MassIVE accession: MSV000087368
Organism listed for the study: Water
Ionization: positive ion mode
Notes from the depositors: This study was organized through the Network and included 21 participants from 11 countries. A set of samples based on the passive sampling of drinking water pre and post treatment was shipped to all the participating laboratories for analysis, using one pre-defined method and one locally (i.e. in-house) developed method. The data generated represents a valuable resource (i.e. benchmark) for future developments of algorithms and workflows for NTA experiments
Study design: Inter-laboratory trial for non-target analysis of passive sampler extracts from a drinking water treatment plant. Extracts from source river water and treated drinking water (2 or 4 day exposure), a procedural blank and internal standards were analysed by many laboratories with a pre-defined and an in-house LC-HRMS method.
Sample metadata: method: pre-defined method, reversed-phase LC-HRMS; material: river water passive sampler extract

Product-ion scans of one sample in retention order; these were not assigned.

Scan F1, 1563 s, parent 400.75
s [>20%]: m/z 57.0693,67.0531,81.0694,89.0570,95.0840,107.0826,109.0952,109.0982,109.1026,111.0422,121.1004,123.1155,129.0514,133.0852,164.9208,184.8873,200.8589,283.2613,283.2661,311.2816,311.2890,311.2940,311.2989,311.3088,327.0757,327.0807,382.4071,383.3273,385.2371,385.2894,385.2977,399.1705,399.1817

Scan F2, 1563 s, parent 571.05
s [>20%]: m/z 533.2820,534.2809
m [5-20%]: m/z 522.6056,533.2495,535.2873,545.3506,549.2554
w [<5%]: m/z 133.0852,505.2555,515.2505,523.3665,531.2545,533.3112,534.3166,537.2215,547.2143,550.2560,555.2265,556.2424,561.3895,564.1602,566.1693

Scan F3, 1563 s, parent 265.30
s [>20%]: m/z 57.0683,256.2634
m [5-20%]: m/z 55.0513,55.0534,67.0519,69.0670,71.0835,81.0682,88.0728,88.0754,95.0827,102.0884,102.0927,109.0996,116.1046,256.2881,256.2971,257.2621,257.2666
w [<5%]: m/z 74.0551,74.0587,79.0522,79.0560,105.0672,107.0826,107.0855,116.1091,143.0818,145.0972,145.1006,158.1519,161.1282,213.0329,225.0720,255.2307,257.2779

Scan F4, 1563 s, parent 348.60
s [>20%]: m/z 55.0513,57.0683,69.0693,71.0847,81.0682,95.0827,98.9792,109.0982,121.1004,184.8854,192.0952,192.0991,203.0493,210.1089,235.0491,326.9564,326.9614,326.9665,326.9716,327.0655,327.0757,327.9674,328.0742,328.0818,328.9596,331.2066,331.2117,338.3393,340.3849,340.3926,340.3978
m [5-20%]: m/z 55.0534,71.0823,109.1026,164.9172,184.8893

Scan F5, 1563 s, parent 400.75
s [>20%]: m/z 57.0683,67.0531,69.0693,81.0682,83.0826,89.0570,95.0827,109.0982,109.1011,111.0422,119.0836,164.9190,164.9226,184.8835,184.8893,200.8589,232.0863,283.2637,283.2684,311.2940,311.2989,327.0731,327.0782,369.1279,383.3163,383.3273,383.3355,385.2316,385.2371,385.2867,385.3004,387.2538,399.1677,399.1733,399.1789,399.1845

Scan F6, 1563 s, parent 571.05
s [>20%]: m/z 533.2820,534.2906
m [5-20%]: m/z 89.0570,133.0836,177.1123,327.2026,371.2265,515.2697,531.2480,533.2528,533.3176,535.2905,545.3539,549.2555,550.2495
w [<5%]: m/z 184.8893,499.2246,517.3526,522.5928,523.3632,547.2208,555.2397,555.3092,564.1469

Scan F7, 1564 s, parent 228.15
s [>20%]: m/z 55.0534,57.0683,67.0531,69.0682,71.0847,77.0370,79.0522,81.0669,81.0694,83.0455,83.0839,88.0741,89.0583,91.0512,91.0539,93.0689,95.0840,102.0898,105.0643,105.0686,107.0797,107.0841,109.0996,119.0836,120.0522,121.1004,135.1124,135.1156,153.0667,155.0653,155.0688,190.9975,191.0033,207.0294,207.0334,215.1218

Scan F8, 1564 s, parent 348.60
s [>20%]: m/z 57.0672,67.0554,69.0682,71.0823,73.0462,95.0840,107.0826,109.0996,135.1140,184.8912,192.0952,203.0493,203.0533,210.1089,235.0513,326.9614,326.9665,327.0706,327.0757,327.0833,327.0883,327.9623,327.9674,328.0793,328.0844,328.9571,328.9647,340.3875,340.3926,340.3978,341.2660
m [5-20%]: m/z 57.0651,95.0799,121.1004,184.8854,338.3419

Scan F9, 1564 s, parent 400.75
s [>20%]: m/z 57.0683,71.0847,81.0669,89.0597,95.0827,95.0854,107.0855,109.0982,111.0452,164.9154,164.9190,184.8816,184.8873,184.8912,200.8609,283.2613,283.2661,283.2708,311.2940,311.3064,327.0731,327.0807,369.1225,369.1306,383.3163,383.3218,385.2260,385.2316,385.2453,385.2757,386.9335,387.2566,387.2677,399.1733,399.1789,399.1873

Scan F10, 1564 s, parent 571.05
s [>20%]: m/z 533.2852,534.2841
m [5-20%]: m/z 133.0836,184.8873,515.2601,522.5959,531.2416,531.2545,531.3904,532.2548,535.2808,545.3441,545.4031,549.2489,550.2626,564.1635
w [<5%]: m/z 523.3600,531.2707,547.3621,555.3026,566.1659

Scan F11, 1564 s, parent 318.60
s [>20%]: m/z 57.0693,88.0740,135.0421,161.0941,232.0754,311.1673,311.2961,312.3199,312.3248,312.3298,312.3447,312.3546,313.3279,313.3627,313.3677
m [5-20%]: m/z 60.0805,67.0519,69.0681,71.0846,89.0569,95.0826,105.0311,109.0980,135.0502,162.0952,177.0504,177.0542,204.0826,215.0186,215.0227,232.0796,232.0818,310.3062,311.1574,311.1747,313.3404

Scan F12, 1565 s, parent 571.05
s [>20%]: m/z 533.2781,534.2803
m [5-20%]: m/z 180.8928,184.8852,499.2397,515.2595,517.3137,522.6018,523.3594,531.2539,531.3866,532.2510,532.3967,535.2802,535.2932,545.3434,545.3566,547.2366,549.2450,549.2812,550.2489,555.2391,564.1595,565.1603

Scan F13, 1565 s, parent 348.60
s [>20%]: m/z 57.0661,57.0682,57.0714,69.0704,81.0681,109.0966,135.1155,164.9170,164.9242,184.8871,192.0950,203.0531,210.1087,235.0489,235.0532,326.9560,326.9661,326.9763,327.0626,327.0753,327.0804,327.0854,327.9594,327.9645,327.9721,328.0764,328.0815,328.9440,328.9542,328.9644,331.2037,331.2139,340.3845,340.3896,340.3974
m [5-20%]: m/z 211.1110

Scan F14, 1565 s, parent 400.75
s [>20%]: m/z 57.0682,73.0449,81.0681,95.0839,109.0995,109.1024,111.0406,121.0972,142.9356,164.9152,164.9206,184.8833,184.8871,283.2610,283.2728,311.2887,311.2986,327.0753,327.0804,328.0815,369.1194,369.1248,373.2276,383.3213,385.2256,385.2339,385.2422,385.2477,385.2890,386.9247,386.9330,387.2451,387.2506,399.1644,399.1700,399.1785

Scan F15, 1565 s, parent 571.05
s [>20%]: m/z 133.0835,533.2749,534.2836
m [5-20%]: m/z 164.9188,177.1121,184.8890,327.1997,371.2261,499.2397,515.2563,517.3456,522.5953,523.3723,531.2507,535.2899,545.3401,547.2333,547.3516,549.2450,561.3922,564.1529,564.1696

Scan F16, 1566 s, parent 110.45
s [>20%]: m/z 51.0219,53.0379,55.0534,58.0630,62.9274,64.9263,65.0372,67.0530,69.0436,77.0369,79.0521,80.9733,81.0694,91.0525,93.0431
m [5-20%]: m/z 50.0142,55.0159,55.0190,57.0311,57.0682,58.0266,59.0686,59.0707,62.9619,66.0316,69.0413,69.0669,80.0475,81.0668,83.0838,96.0776,100.0743,103.9549,105.0685,106.0637,107.0694

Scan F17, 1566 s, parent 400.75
s [>20%]: m/z 57.0682,67.0530,69.0669,71.0834,81.0694,107.0825,109.0995,111.0406,123.1154,164.9152,164.9188,184.8833,184.8871,184.8910,283.2610,283.2705,311.2912,311.2961,311.3011,327.0677,327.0753,327.0855,369.1168,369.1302,383.3186,383.3269,385.2284,385.2422,385.2863,385.2946,386.2348,386.2403,386.9303,399.1645,399.1757,399.1813

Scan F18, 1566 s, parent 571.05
s [>20%]: m/z 533.2782,534.2869
m [5-20%]: m/z 89.0582,133.0818,177.1084,499.2461,515.2500,522.5954,523.3563,523.5939,525.3686,531.2346,531.2475,532.2575,533.3398,535.2705,535.2867,545.3403,545.3599,547.2302,549.2319,553.3850,561.3789,563.3464,564.1563,565.1570

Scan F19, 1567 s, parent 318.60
s [>20%]: m/z 57.0693,135.0404,135.0437,161.0941,161.1013,311.1624,311.1698,311.2887,311.2961,312.3199,312.3274,312.3472,312.3522,312.3596,313.3304,313.3628,313.3677
m [5-20%]: m/z 69.0681,71.0822,88.0727,95.0839,105.0325,109.0995,162.0970,162.1024,177.0561,204.0806,232.0668,232.0733,232.0818,311.1525,311.3011,313.3180,313.3255,313.3354,313.3503

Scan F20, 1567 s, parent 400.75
s [>20%]: m/z 57.0703,67.0519,81.0668,95.0812,109.0966,109.0995,111.0421,121.1003,123.1169,164.9170,164.9206,180.8909,184.8871,232.0861,283.2563,283.2634,283.2705,283.2729,311.2912,311.2986,326.9586,327.0703,327.0753,369.1248,383.3296,385.2229,385.2339,385.2450,385.2505,385.2560,386.9358,387.2314,397.2848,399.1701,399.1813,399.1897

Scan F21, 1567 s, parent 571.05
s [>20%]: m/z 533.2847,534.2901
m [5-20%]: m/z 164.9188,184.8871,326.8266,513.3939,515.2532,517.3521,522.6050,523.3627,531.2475,535.2802,545.3337,545.3468,545.4124,547.2367,547.3845,549.2319,564.1596,566.1687

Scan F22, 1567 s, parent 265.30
s [>20%]: m/z 57.0671,57.0692,256.2650
m [5-20%]: m/z 55.0523,69.0692,71.0833,71.0857,88.0726,88.0752,95.0811,95.0879,102.0868,102.0896,102.0938,109.0979,116.1058,129.0670,257.2593,257.2638,257.2683
w [<5%]: m/z 67.0518,67.0541,69.0668,74.0573,81.0680,83.0837,107.0838,119.0818,121.0971,133.0995,157.1011,161.1331,171.1179,256.2920,256.2987,257.2773

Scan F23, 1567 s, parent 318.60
s [>20%]: m/z 57.0692,135.0435,161.0957,311.1620,311.3031,312.3145,312.3294,312.3369,312.3418,312.3492,312.3542,312.3617,313.3648
m [5-20%]: m/z 55.0533,67.0529,81.0680,88.0739,89.0581,109.0979,133.0849,162.0950,177.0540,232.0729,232.0815,251.0468,311.1570,311.1719,311.2858,311.2932,311.2982,312.3071,313.2679,313.3250,313.3300,313.3375,313.3574

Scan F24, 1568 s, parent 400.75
s [>20%]: m/z 57.0692,67.0518,95.0838,109.0979,119.0834,123.1136,135.1153,164.9168,164.9204,184.8869,283.2607,283.2654,283.2701,311.2833,311.2908,311.3007,327.0724,327.0800,327.0876,327.0927,328.0836,383.3236,383.3318,385.2114,385.2224,385.2334,385.2444,385.2527,385.2637,385.2913,386.2425,387.2391,387.2502,399.1724,399.1779,399.1864

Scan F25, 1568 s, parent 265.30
s [>20%]: m/z 57.0681,256.2582,256.2627,256.2694
m [5-20%]: m/z 55.0512,67.0518,69.0680,71.0833,71.0857,74.0561,81.0680,88.0712,88.0752,95.0824,102.0867,102.0896,107.0838,107.0867,256.2762,256.2919,257.2659
w [<5%]: m/z 55.0554,69.0657,74.0585,79.0532,81.0705,91.0523,93.0686,105.0683,109.0979,116.1012,116.1042,119.0848,157.1011,256.3031,263.0761

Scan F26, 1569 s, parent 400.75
s [>20%]: m/z 57.0681,81.0692,109.0964,109.0993,121.0986,135.1153,164.9167,164.9204,184.8849,200.8543,200.8583,283.2511,283.2582,283.2629,283.2700,311.2906,311.2956,311.3006,327.0773,328.0809,369.1188,369.1242,383.3290,383.3345,385.2360,385.2470,385.2581,386.2258,386.2368,386.9269,387.2473,399.1722,399.1806,399.1891,399.1946

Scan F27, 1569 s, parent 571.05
s [>20%]: m/z 522.5913,522.6010,531.2563,533.2773,534.2600,534.2762,534.2859,545.4016
m [5-20%]: m/z 89.0568,133.0849,164.9185,184.8887,371.2255,513.3867,515.2555,515.2618,517.3640,522.6106,523.3458,523.3554,523.3618,523.5963,531.2304,531.2433,531.2628,531.3825,533.3097,535.2664,535.2793,545.3361,545.3426,547.2260,547.3442,559.3508,564.1520,564.1653

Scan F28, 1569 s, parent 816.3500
s [>20%]: m/z 355.0660,647.3452,648.4315,649.4256,649.4327,649.4471,649.4578,654.1241,654.1313,655.1262,661.4581,661.4725,663.4562,663.4706,663.4778,665.4066,670.3986,679.4395,681.4168,685.3655,685.4427,687.4104,693.4487,699.4651,703.4918,707.3806,707.3955,707.4030,707.4889,709.3945,715.4608,723.3829,727.4664

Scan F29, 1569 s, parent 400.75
s [>20%]: m/z 57.0692,67.0518,73.0436,81.0667,109.0964,135.1120,164.9167,164.9222,180.8963,184.8887,283.2558,283.2629,283.2676,283.2724,311.2882,311.2931,311.2981,311.3055,327.0697,327.0748,327.0799,327.0900,369.1134,369.1188,369.1242,369.1323,385.2167,385.2250,385.2333,385.2388,385.2443,386.2368,387.2445,399.1694,399.1778,399.1891

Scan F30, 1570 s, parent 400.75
s [>20%]: m/z 57.0671,57.0692,73.0449,81.0693,95.0825,107.0824,109.0994,164.9151,164.9187,184.8851,184.8889,184.8947,232.0902,283.2538,283.2585,283.2656,283.2726,284.2706,311.2910,327.0675,327.0726,327.0802,327.0878,328.0812,369.1300,383.3293,385.2199,385.2336,385.2447,385.2529,385.2833,385.2943,386.2317,399.1726,399.1782,399.1894

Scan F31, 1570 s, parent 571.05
s [>20%]: m/z 522.5983,531.2342,533.2778,534.2767,534.2930,535.2766
m [5-20%]: m/z 89.0595,133.0866,164.9151,184.8832,513.3936,515.2656,517.3485,519.1765,523.3752,523.5936,531.2698,531.3280,534.2573,545.3497,547.2166,547.3644,553.3879,557.2518,561.3818,563.3560

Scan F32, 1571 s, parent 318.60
s [>20%]: m/z 57.0692,135.0403,135.0436,161.0940,161.1012,311.1597,311.1646,311.2984,312.3271,312.3346,312.3445,312.3569,312.3618,312.3743,313.3650
m [5-20%]: m/z 55.0533,60.0783,69.0669,85.0984,88.0753,95.0839,109.0980,161.1065,162.0969,177.0503,232.0688,232.0731,311.2885,311.2934,311.3058,312.1634,313.3203,313.3302,313.3352,313.3575,313.3749

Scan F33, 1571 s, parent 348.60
s [>20%]: m/z 57.0692,57.0714,73.0449,83.0838,95.0839,98.9805,98.9832,109.0994,123.1122,164.9187,184.8870,192.0968,203.0470,203.0510,210.1065,210.1106,235.0530,324.3288,326.9558,326.9659,327.0624,327.0675,327.0751,327.0853,327.9567,327.9643,328.9413,328.9642,331.2086,338.3413,340.3894,340.3946
m [5-20%]: m/z 81.0693,192.0929,328.0761,334.2327

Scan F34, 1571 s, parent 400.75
s [>20%]: m/z 57.0703,81.0680,97.0998,109.0994,164.9187,180.8889,184.8889,283.2585,311.2934,327.0776,369.1219,373.2247,383.3348,383.3651,385.2254,385.2392,386.2345,386.9411,399.1698,399.1810

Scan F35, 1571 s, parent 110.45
s [>20%]: m/z 51.0219,55.0534,58.0641,62.9274,64.9252,65.0361,67.0530,77.0369,79.0521,80.9733,91.0525,93.0431
m [5-20%]: m/z 53.0359,53.0379,55.0169,57.0322,57.0672,57.0693,58.0277,59.0718,66.0304,66.0327,66.0350,68.0568,69.0413,69.0436,69.0681,80.0488,81.0681,83.0838,98.9833,100.0729,103.9534,105.0685,106.0623,106.0666

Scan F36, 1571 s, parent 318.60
s [>20%]: m/z 57.0682,71.0846,109.0981,135.0404,161.0941,177.0561,311.1624,311.2862,311.2986,312.3274,312.3522,313.3304,313.3677
m [5-20%]: m/z 60.0795,67.0530,69.0681,81.0681,88.0753,95.0826,136.0423,152.0609,161.1048,162.0988,184.8891,232.0711,310.3062,313.2733

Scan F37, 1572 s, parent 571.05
s [>20%]: m/z 89.0582,164.9224,522.6019,523.3499,531.2540,533.2814,534.2803,534.3031,535.2770,545.3370,547.2137,550.1633
m [5-20%]: m/z 133.0802,164.9134,200.8607,499.2398,515.2691,517.3233,521.3863,523.5875,531.3931,535.2315,545.3992,547.2400,547.3516,561.3922,566.1787

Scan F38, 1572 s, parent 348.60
s [>20%]: m/z 57.0672,57.0693,69.0669,81.0681,95.0839,109.0981,121.0957,135.1171,142.9373,164.9188,184.8852,192.0969,192.1008,203.0471,203.0511,210.1087,210.1189,326.9510,326.9611,326.9662,326.9738,327.0753,327.0804,327.0855,327.9569,327.9620,328.0815,328.9466,328.9568,328.9644,328.9695,331.2114,338.3363,340.3560,340.3923,340.3975

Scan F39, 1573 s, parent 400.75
s [>20%]: m/z 57.0682,69.0693,95.0840,109.0951,109.0995,164.9171,164.9207,184.8853,283.2564,283.2611,311.2937,311.2987,327.0729,327.0805,383.3242,385.2313,385.2368,385.2423,385.2505,386.2376,386.2431,399.1758
m [5-20%]: m/z 71.0846,81.0694,93.0688,97.0653,129.0513,164.9135,326.9688,377.2251,385.2037,385.2919,395.2532,397.3016,399.1898,399.2431

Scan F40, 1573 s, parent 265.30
s [>20%]: m/z 57.0682,88.0740,256.2632
m [5-20%]: m/z 55.0534,67.0530,69.0693,71.0834,81.0681,81.0706,83.0826,95.0840,102.0869,102.0898,105.0671,116.1060,119.0835,133.0997,135.1123,144.1719,157.0979,241.0724,256.2856,256.2991,257.2259,257.2574,257.2619,257.2664,257.2755
w [<5%]: m/z 91.0512,91.0538,107.0854,109.0966,109.0995,109.1025,158.1500,255.2327
